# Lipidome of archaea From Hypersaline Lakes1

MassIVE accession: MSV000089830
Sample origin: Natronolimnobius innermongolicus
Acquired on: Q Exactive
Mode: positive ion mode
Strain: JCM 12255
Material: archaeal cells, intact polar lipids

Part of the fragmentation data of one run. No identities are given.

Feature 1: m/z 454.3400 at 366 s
strong (>30%): 318.7916 336.8021 363.7888 381.8006 426.7989
medium (5-30%): 193.8092 197.2018 280.8672 285.8152 291.8033 308.8077 308.9351 309.8159 319.7981 325.8126 337.8073 364.7925 377.8078 382.8019 394.8104 395.8152 397.7953 408.7877 411.8831 415.8071 427.7999 454.3431
weak (<5%): 173.1342 304.7571

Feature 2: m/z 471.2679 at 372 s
strong (>30%): 165.1274 307.2264 363.7891 381.7993 426.7963
medium (5-30%): 249.2101 291.8050 294.9203 318.7915 319.7976 325.7689 325.8057 336.8018 408.7854
weak (<5%): 62.0480 63.0455

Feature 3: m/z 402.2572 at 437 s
strong (>30%): 238.2160 402.2561
medium (5-30%): 126.0914 197.1995 204.2464 238.1916
weak (<5%): 70.9897

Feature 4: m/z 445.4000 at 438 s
strong (>30%): 62.0610 338.3412
medium (5-30%): 50.0222 62.8862 65.0452 70.9552 326.3177 442.7322

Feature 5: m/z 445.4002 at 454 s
strong (>30%): 62.0609 338.3415
medium (5-30%): 70.9243 106.9108 131.8389 131.9064 249.2500 297.7910 321.3152 325.7140 325.8481 359.0286

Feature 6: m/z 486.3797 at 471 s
strong (>30%): 318.7919 336.8026 363.7899 381.8002 408.7867 426.7970 471.7956
medium (5-30%): 70.9635 89.0605 92.9765 98.9827 110.8614 121.0645 133.0859 165.0904 197.0660 220.2183 221.7793 226.8946 249.1575 280.8684 291.8033 315.1800 319.7974 325.8118 337.8076 364.7925 382.8038 397.7932 415.8060 419.2264 427.7984 453.7861 469.3499 472.7965

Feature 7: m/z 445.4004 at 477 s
strong (>30%): 62.0609 338.3416
medium (5-30%): 130.8595 321.3139 443.3786 443.8058
weak (<5%): 70.9545

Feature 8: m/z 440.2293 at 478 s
strong (>30%): 318.7914 336.8022 363.7880 381.7997 426.7986 440.2275
medium (5-30%): 70.9448 88.0222 119.9937 131.8876 190.9068 285.8161 291.8018 308.8080 309.8159 317.8770 319.7976 320.2332 337.8091 354.8151 382.8037 385.6681 406.8191 408.7887

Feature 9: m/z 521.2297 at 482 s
strong (>30%): 521.2286
medium (5-30%): 70.9330 110.8466 131.9207 131.9937 195.0836 212.0199 280.8698 343.8525 357.1890 430.7328 442.4794

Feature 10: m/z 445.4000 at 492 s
strong (>30%): 62.0609 338.3412
medium (5-30%): 70.9571 70.9609 110.8615 231.0598 242.2366 303.3037 321.3142 359.0245
weak (<5%): 60.0141 65.0367 70.9311 73.0474 80.0176 119.1197

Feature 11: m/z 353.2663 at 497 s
strong (>30%): 353.2648
medium (5-30%): 66.9059 70.9679 102.9746 169.0986 196.9757 249.1078 301.9659 336.2987

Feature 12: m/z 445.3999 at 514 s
strong (>30%): 62.0609 338.3414
medium (5-30%): 321.3160
weak (<5%): 110.8919 131.9854 443.7616

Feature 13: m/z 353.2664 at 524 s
strong (>30%): 353.2647
medium (5-30%): 62.0664 70.9382 70.9976 95.0863 131.8611 131.9331 131.9672 132.0081 160.9384 165.9859 325.7577 339.0891

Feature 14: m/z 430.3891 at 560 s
strong (>30%): 311.2939 430.3891
medium (5-30%): 70.9308 70.9445 78.9878 127.1159 131.8731 157.2049 249.1549 301.6713 326.0057 339.3447 357.7340 367.2190 399.0833

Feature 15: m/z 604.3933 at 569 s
strong (>30%): 207.1011 263.1637 440.3531 604.3917
medium (5-30%): 87.0450 143.0562 177.1280 197.0514 197.1122 475.2332

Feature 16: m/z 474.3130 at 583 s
strong (>30%): 362.1879 418.2501 474.3123
medium (5-30%): 113.0540 306.1247 325.8273 436.8246
weak (<5%): 75.0435 97.0407 166.0101 197.1671 290.3046 325.6812

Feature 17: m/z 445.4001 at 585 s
strong (>30%): 62.0609 338.3418
medium (5-30%): 68.0054 91.0578 131.9675 196.9059 235.1444 359.0288 384.3452 429.0908 433.9769 442.9681
weak (<5%): 68.9107 70.9419

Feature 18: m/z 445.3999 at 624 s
strong (>30%): 62.0609 338.3413
medium (5-30%): 321.3145

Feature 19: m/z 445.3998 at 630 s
strong (>30%): 62.0609 338.3413
medium (5-30%): 321.3145
weak (<5%): 303.3019

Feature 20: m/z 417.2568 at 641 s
strong (>30%): 319.1836 417.2565
medium (5-30%): 62.0608 70.9484 132.0319 190.1504 326.0131
weak (<5%): 55.9260 57.0589 72.9279

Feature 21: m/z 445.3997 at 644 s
strong (>30%): 62.0609 338.3412
medium (5-30%): 321.3145
weak (<5%): 338.3826 384.3479

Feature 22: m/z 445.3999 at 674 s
strong (>30%): 62.0609 338.3416
medium (5-30%): 303.3043 321.3136
weak (<5%): 95.0860

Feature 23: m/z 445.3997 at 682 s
strong (>30%): 62.0609 338.3417
medium (5-30%): 321.3155
weak (<5%): 303.3048

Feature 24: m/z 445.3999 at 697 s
strong (>30%): 62.0609 338.3415
medium (5-30%): 303.3049 321.3147
weak (<5%): 384.3477

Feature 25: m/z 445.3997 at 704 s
strong (>30%): 62.0609 338.3417
medium (5-30%): 303.3038 321.3138
weak (<5%): 97.1014 384.3463

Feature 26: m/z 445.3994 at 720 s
strong (>30%): 62.0609 338.3415
medium (5-30%): 321.3141
weak (<5%): 121.1017 132.0262 303.3058

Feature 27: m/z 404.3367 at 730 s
strong (>30%): 131.0339 369.2998
medium (5-30%): 57.0343 84.0924 103.0391 165.0449 239.2367 280.1250 341.2672 341.3028 358.3054

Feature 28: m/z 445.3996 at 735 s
strong (>30%): 62.0609 338.3418
medium (5-30%): 321.3157
weak (<5%): 97.1018

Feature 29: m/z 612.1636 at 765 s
strong (>30%): 223.0637 297.0822 299.0615 355.0696
medium (5-30%): 110.9388 131.8463 225.0420 263.9356 281.0506 285.0103 311.8332 325.3793 371.1006 371.2246 373.0828 443.2629 525.6691 600.6280 605.3522

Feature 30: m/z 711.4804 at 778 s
strong (>30%): 711.4824
medium (5-30%): 110.8451 131.9544 210.1961 258.0396 389.6999 452.3434 504.8716 613.5114

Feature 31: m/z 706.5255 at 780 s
strong (>30%): 165.1274 291.2311 307.2266 365.2681 671.4893 689.4961
medium (5-30%): 71.0866 99.0810 191.1437 289.2172 325.9020 347.2574 381.2643
weak (<5%): 81.0707 110.8854 155.0206 315.7874 429.0060

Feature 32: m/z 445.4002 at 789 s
strong (>30%): 62.0609 338.3415
medium (5-30%): 150.0633 153.1879 164.1584 303.3044 321.3133 384.3446
weak (<5%): 70.9346 70.9624 110.8524

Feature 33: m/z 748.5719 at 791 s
strong (>30%): 100.0762
medium (5-30%): 54.9564 59.0718 70.9348 110.8776 116.8523 131.9568 194.9663 218.0796 222.2371 251.9041 326.0283 442.9192 672.4185 712.7127 748.5669

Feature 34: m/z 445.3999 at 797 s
strong (>30%): 62.0609 338.3411
medium (5-30%): 321.3149 365.9142
weak (<5%): 51.9056

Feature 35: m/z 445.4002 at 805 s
strong (>30%): 62.0609 338.3418
medium (5-30%): 68.0359 112.1364 196.9680 214.2255 249.2924 321.3178 326.1834 369.0222 443.4122

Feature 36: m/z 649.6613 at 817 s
strong (>30%): 312.3257 338.3412
medium (5-30%): 321.3162
weak (<5%): 131.9029 196.9979 443.5444 495.2192

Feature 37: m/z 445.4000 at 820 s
strong (>30%): 62.0609 338.3417
medium (5-30%): 197.0590 197.1098 266.1833 321.3161 359.0296 443.5284

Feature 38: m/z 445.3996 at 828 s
strong (>30%): 62.0609 91.0579 338.3427 359.0288 429.0883
medium (5-30%): 73.0475 115.9563 149.0447 167.0552 170.8802 196.9307 225.0431 234.2408 243.8156 261.1674 321.3166 342.9968

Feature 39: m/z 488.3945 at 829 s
strong (>30%): 327.2527
medium (5-30%): 57.0707 127.1116 443.2721
weak (<5%): 161.1774 192.9701 203.9440 225.2547 331.2243

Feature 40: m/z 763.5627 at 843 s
strong (>30%): 763.5648
medium (5-30%): 110.8427 131.9236 196.9724 325.9290 413.8121 691.9392 712.7958
